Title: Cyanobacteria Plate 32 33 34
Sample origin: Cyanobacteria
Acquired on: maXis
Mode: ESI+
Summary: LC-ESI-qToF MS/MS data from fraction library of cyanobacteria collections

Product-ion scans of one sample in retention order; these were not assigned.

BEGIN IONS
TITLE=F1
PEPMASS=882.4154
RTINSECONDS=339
168.0792 369
198.0959 136
208.0728 103
223.0970 771
237.1096 143
361.2339 114
381.2184 113
417.1992 257
418.2013 101
882.4116 999
END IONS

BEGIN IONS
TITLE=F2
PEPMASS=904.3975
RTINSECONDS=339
294.1494 557
371.2323 300
404.2143 149
405.2178 261
407.2043 246
470.1963 394
720.3226 668
721.3270 169
722.3227 274
904.3993 999
END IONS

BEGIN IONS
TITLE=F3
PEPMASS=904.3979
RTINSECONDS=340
262.1811 301
280.1117 205
294.1492 938
371.2290 475
470.1934 351
472.1931 179
720.3234 732
721.3268 247
722.3203 250
904.3972 999
END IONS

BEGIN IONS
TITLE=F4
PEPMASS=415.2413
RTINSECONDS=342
120.0812 35
173.0296 45
188.0535 999
189.0554 95
190.0489 48
205.0799 72
383.2155 381
384.2189 105
397.1675 38
415.2415 206
END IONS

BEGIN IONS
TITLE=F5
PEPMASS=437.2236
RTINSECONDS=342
163.0739 87
168.0774 80
179.0701 104
223.0969 75
267.1213 78
301.1790 77
303.2014 95
393.1700 86
435.2756 99
437.2223 999
END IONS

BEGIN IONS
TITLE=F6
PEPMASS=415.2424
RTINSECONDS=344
120.0800 23
173.0292 44
188.0535 999
189.0563 88
190.0499 69
205.0801 80
383.2154 492
384.2186 85
385.2162 31
415.2418 263
END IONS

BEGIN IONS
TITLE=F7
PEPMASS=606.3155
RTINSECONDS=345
274.1020 131
277.2105 177
295.2253 172
335.1958 132
373.1729 408
374.1779 234
445.2288 150
487.0157 210
489.0113 139
606.3145 999
END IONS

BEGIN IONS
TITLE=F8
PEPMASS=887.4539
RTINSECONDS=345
143.0844 166
145.0994 158
153.0544 160
168.0790 530
223.0965 315
235.1419 157
270.1520 265
432.2222 156
884.4136 182
887.4525 999
END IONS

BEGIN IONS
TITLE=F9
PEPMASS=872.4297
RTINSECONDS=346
183.0651 86
198.1852 141
223.0957 174
319.1330 176
385.2227 92
406.2049 319
407.2049 100
417.1959 253
419.1948 99
872.4294 999
END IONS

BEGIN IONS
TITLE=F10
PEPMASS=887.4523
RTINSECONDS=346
145.0994 150
155.0676 150
167.0679 171
168.0779 484
177.0701 141
223.0946 271
270.1523 140
289.1790 136
885.4332 137
887.4512 999
END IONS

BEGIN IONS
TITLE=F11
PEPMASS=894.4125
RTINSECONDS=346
224.1084 187
248.1608 208
262.1767 395
294.1487 999
295.1516 186
371.2295 451
405.2162 368
407.2104 268
472.1593 307
894.4120 993
END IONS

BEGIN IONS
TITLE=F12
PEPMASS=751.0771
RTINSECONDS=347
223.1491 180
241.1597 205
279.1737 240
297.1864 175
361.2324 281
379.1864 179
421.1986 336
669.1500 275
749.0782 785
751.0762 999
END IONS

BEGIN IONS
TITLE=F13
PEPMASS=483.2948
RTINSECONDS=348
123.0800 96
125.1312 45
137.0963 66
155.0865 46
165.1266 77
221.1894 999
222.1921 193
257.1086 57
319.2268 58
483.2927 247
END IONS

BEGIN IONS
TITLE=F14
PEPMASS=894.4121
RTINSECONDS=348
262.1760 293
294.1481 522
295.1507 151
371.2291 317
405.2165 256
460.2079 148
710.3405 359
711.3397 208
712.3339 300
894.4099 999
END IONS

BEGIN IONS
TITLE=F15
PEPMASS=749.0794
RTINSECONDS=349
181.1015 191
223.1468 387
241.1593 230
279.1750 181
421.1986 471
425.0984 210
507.0190 171
549.0327 227
669.1530 234
749.0795 999
END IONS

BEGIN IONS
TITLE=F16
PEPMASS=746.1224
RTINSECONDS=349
157.0993 399
223.1491 835
237.1646 554
279.1718 444
319.0877 575
361.2339 591
407.0869 428
507.0237 434
547.0337 766
549.0322 999
END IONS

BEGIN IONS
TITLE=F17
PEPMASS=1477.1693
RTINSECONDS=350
421.1971 170
549.1111 126
609.1326 156
669.1515 430
670.1575 133
749.0793 999
750.0850 309
751.0767 953
752.0786 434
753.0851 109
END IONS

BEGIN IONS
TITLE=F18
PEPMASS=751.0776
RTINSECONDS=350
173.0987 162
223.1486 273
239.1431 172
241.1589 309
297.1870 224
407.2180 191
421.1982 262
669.1547 328
749.0800 969
751.0795 999
END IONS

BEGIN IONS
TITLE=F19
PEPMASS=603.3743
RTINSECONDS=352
115.0756 999
129.0915 795
147.1009 436
229.1432 376
243.1582 227
261.1693 548
343.2099 170
357.2241 182
375.2377 337
489.3052 215
END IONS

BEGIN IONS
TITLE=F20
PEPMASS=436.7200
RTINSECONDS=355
153.0539 517
168.0784 963
221.1165 390
223.0958 999
270.1519 334
388.6941 276
422.2364 347
423.2419 222
427.7125 307
436.7232 457
END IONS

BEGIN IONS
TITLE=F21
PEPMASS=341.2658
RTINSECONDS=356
119.0872 41
131.0847 53
145.1014 41
157.1019 31
171.1165 50
227.1276 37
245.1506 31
287.2041 49
325.2122 53
341.2651 999
END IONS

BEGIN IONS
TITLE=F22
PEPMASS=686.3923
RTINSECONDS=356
114.0928 91
142.0862 454
210.1490 116
242.1388 329
341.2668 105
355.2243 294
366.2417 167
394.3269 124
482.3215 999
483.3282 413
END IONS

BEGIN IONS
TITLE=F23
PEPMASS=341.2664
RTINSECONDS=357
105.0338 49
119.0842 49
149.0963 88
157.1030 58
159.1191 51
169.1020 63
191.1055 50
287.1992 57
325.2141 58
341.2653 999
END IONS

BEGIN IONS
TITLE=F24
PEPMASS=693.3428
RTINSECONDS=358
115.0864 285
143.0817 626
243.1346 808
255.1343 178
328.1862 999
329.1894 253
489.2708 972
490.2732 291
491.2742 116
693.3400 147
END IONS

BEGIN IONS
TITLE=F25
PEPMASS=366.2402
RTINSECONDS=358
129.0700 106
135.0848 83
155.0812 77
157.0981 70
172.0938 77
185.0952 109
202.1228 75
241.1963 85
327.1884 87
366.2394 999
END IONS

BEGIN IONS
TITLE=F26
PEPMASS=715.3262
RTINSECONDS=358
341.2669 262
361.2358 80
396.2506 316
397.2600 78
555.2361 205
556.2448 129
642.2725 863
643.2703 442
644.2720 126
715.3241 999
END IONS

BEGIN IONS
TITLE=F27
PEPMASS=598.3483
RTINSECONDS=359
196.1332 533
197.1374 72
206.1172 167
224.1280 607
225.1319 80
324.1810 164
325.1859 56
443.2591 128
444.2596 59
598.3491 999
END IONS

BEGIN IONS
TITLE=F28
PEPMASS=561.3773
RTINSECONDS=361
163.1122 574
164.1126 168
167.0702 230
181.1222 155
205.1224 187
223.1319 999
263.1652 226
305.1758 433
306.1806 184
561.3804 208
END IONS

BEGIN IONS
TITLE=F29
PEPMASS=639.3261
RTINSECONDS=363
149.0914 75
181.1196 54
203.1414 53
298.1771 114
315.2005 51
364.1377 114
447.1741 128
448.1750 82
621.3152 51
639.3252 999
END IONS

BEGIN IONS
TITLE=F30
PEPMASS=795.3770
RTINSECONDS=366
173.0993 67
248.1707 65
289.1815 57
408.1508 109
410.1440 57
421.1968 55
431.2196 71
479.2644 137
793.4088 53
795.3774 999
END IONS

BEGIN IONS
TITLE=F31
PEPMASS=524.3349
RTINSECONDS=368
221.1926 116
372.3259 184
382.2311 99
390.3380 89
391.3345 99
506.3223 308
507.3252 114
522.2400 133
522.4151 405
524.3339 999
END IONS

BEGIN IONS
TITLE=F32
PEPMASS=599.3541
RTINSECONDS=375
179.1021 83
224.1267 249
242.1386 92
251.1604 154
289.1405 82
311.1596 171
333.2062 82
596.3323 80
597.2927 79
599.3544 999
END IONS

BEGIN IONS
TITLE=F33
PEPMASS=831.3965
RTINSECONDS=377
127.1127 30
170.0597 31
390.2160 223
391.2210 48
392.2126 61
426.1940 999
427.1968 190
428.1909 717
429.1962 125
430.1870 112
END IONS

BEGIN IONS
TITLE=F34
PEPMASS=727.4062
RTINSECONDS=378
109.1023 87
364.2797 171
365.2893 105
391.2160 103
392.2150 91
426.1919 188
428.1896 263
429.1990 109
725.3972 91
727.4058 999
END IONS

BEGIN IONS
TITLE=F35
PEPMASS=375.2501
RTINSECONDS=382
119.0855 89
135.0785 56
145.1013 106
157.1015 92
169.1025 83
181.0912 71
209.1346 56
343.2221 99
373.2363 102
375.2504 999
END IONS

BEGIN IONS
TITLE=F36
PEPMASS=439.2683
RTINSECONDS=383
123.0817 101
139.0726 55
179.1414 76
207.1732 120
221.1891 999
222.0940 52
222.1930 141
303.1592 162
319.2232 74
439.2660 163
END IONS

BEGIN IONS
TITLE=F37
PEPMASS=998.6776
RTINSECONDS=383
402.2564 121
493.3596 110
503.2441 105
504.2491 167
506.2416 100
506.3225 999
507.3271 431
508.3242 108
515.3436 596
516.3489 300
END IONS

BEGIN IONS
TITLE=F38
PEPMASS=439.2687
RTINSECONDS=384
167.0726 58
168.0792 53
173.1342 56
207.1737 99
221.1896 999
222.1927 160
277.2112 54
303.1627 49
319.2283 76
439.2688 163
END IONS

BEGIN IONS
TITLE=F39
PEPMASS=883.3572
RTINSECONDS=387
145.1029 164
151.0210 141
367.1410 136
417.1963 137
429.2598 999
430.2639 143
453.1714 182
479.2624 145
539.2090 137
883.3539 298
END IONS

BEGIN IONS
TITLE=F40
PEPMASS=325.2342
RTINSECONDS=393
137.1325 104
142.1631 104
147.1150 90
173.1329 78
182.1055 84
267.2129 104
268.2144 69
307.2636 184
308.2609 107
325.2348 999
END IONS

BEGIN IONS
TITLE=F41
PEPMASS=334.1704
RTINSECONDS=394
116.0523 96
121.1013 43
128.0606 43
149.0584 70
151.0951 284
160.0847 41
203.0874 39
332.1697 129
332.3432 43
334.1703 999
END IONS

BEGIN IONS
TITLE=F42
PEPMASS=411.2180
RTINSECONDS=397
107.0892 75
143.0836 59
189.1632 69
332.1756 96
381.2058 93
381.2560 68
382.1962 66
409.2325 69
409.3319 59
411.2172 999
END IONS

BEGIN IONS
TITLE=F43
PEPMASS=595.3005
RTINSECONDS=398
105.0684 83
143.0876 94
167.0718 69
169.0964 52
185.1332 58
246.1320 73
251.1586 67
272.1701 68
593.3880 75
595.3004 999
END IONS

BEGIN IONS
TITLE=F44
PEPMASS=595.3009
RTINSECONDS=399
109.0607 52
149.0951 51
152.0530 54
168.0765 74
173.1415 56
179.1416 51
191.1130 81
207.1365 79
281.1551 51
595.3023 999
END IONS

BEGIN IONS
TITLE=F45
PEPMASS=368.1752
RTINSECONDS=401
107.0839 36
157.0958 38
212.1680 35
227.1288 83
243.2132 49
268.2665 33
319.1811 36
333.2732 36
366.2453 55
368.1754 999
END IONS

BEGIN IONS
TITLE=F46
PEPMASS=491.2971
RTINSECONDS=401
119.0878 118
127.0739 152
157.0458 58
189.1276 57
221.1897 84
341.2047 83
367.2923 91
393.1891 74
394.1960 56
491.2955 999
END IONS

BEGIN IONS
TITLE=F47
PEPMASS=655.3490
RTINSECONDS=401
109.0626 71
131.0814 89
163.0723 65
168.0781 70
307.1937 74
310.1899 71
368.1713 120
370.1705 108
653.3947 91
655.3478 999
END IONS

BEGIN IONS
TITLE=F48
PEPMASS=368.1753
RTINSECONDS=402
146.0704 35
177.1236 56
177.1676 55
227.1272 60
243.2108 98
244.9722 35
261.2205 115
366.2447 44
368.1749 999
END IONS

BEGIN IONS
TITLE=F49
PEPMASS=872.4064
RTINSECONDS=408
243.0968 24
262.1773 29
407.2068 28
422.2284 109
423.2304 28
465.2906 26
473.1664 67
475.1563 26
488.1922 72
872.4053 999
END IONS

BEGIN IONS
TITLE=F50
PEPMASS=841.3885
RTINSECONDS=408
262.1793 67
391.2155 76
434.0818 58
457.1729 77
459.1655 64
465.2883 62
473.1649 89
475.1647 61
838.4045 72
841.3894 999
END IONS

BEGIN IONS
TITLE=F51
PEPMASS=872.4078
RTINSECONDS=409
244.1072 79
262.1784 33
407.2037 37
408.2173 40
409.2245 33
422.2306 127
423.2344 39
473.1665 103
488.1913 81
872.4078 999
END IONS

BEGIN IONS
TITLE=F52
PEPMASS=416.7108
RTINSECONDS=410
119.0823 466
145.1002 466
179.0534 583
196.0791 662
368.6662 433
374.1866 526
376.1769 557
401.1953 683
409.2006 999
410.1969 707
END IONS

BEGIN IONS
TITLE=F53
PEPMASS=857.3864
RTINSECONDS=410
262.1771 93
379.1758 39
407.2071 92
408.2102 24
473.1679 194
474.1689 27
475.1647 52
853.4208 24
854.4327 35
857.3860 999
END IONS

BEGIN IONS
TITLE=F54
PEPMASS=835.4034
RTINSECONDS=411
179.0528 203
196.0792 155
214.0898 140
266.1742 141
297.1656 135
333.1401 259
381.2205 135
417.1981 668
419.1943 194
835.4037 999
END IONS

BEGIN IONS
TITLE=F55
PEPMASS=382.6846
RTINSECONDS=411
119.0875 528
142.1261 899
147.1184 957
183.1279 578
187.1452 891
195.1220 999
205.1554 561
250.1836 842
340.2267 735
346.2779 660
END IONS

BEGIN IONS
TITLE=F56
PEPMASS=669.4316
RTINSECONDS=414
104.9914 93
297.1805 322
298.1828 92
335.2177 175
336.2293 69
337.2224 52
357.2003 999
358.2034 321
666.3936 62
667.3748 92
END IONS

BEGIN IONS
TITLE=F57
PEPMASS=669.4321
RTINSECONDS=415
104.9946 94
168.0773 49
210.1456 67
297.1805 295
298.1812 101
335.2158 87
356.1725 47
357.2005 999
358.2062 219
667.4114 69
END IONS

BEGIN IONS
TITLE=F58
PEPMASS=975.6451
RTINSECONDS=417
291.1631 256
309.1743 512
310.1768 72
327.1844 160
351.1850 257
357.2008 208
369.1949 269
663.4147 999
664.4182 373
665.4223 87
END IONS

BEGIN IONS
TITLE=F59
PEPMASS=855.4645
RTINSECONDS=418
145.0998 189
153.0540 132
287.1620 143
289.1828 202
352.1935 167
376.2501 135
390.2103 147
408.2197 179
455.2157 206
855.4644 999
END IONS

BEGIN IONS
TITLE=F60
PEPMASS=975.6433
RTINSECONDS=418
291.1631 308
309.1736 470
310.1785 93
327.1828 199
351.1833 381
357.2015 250
369.1949 253
663.4146 999
664.4172 321
665.4218 102
END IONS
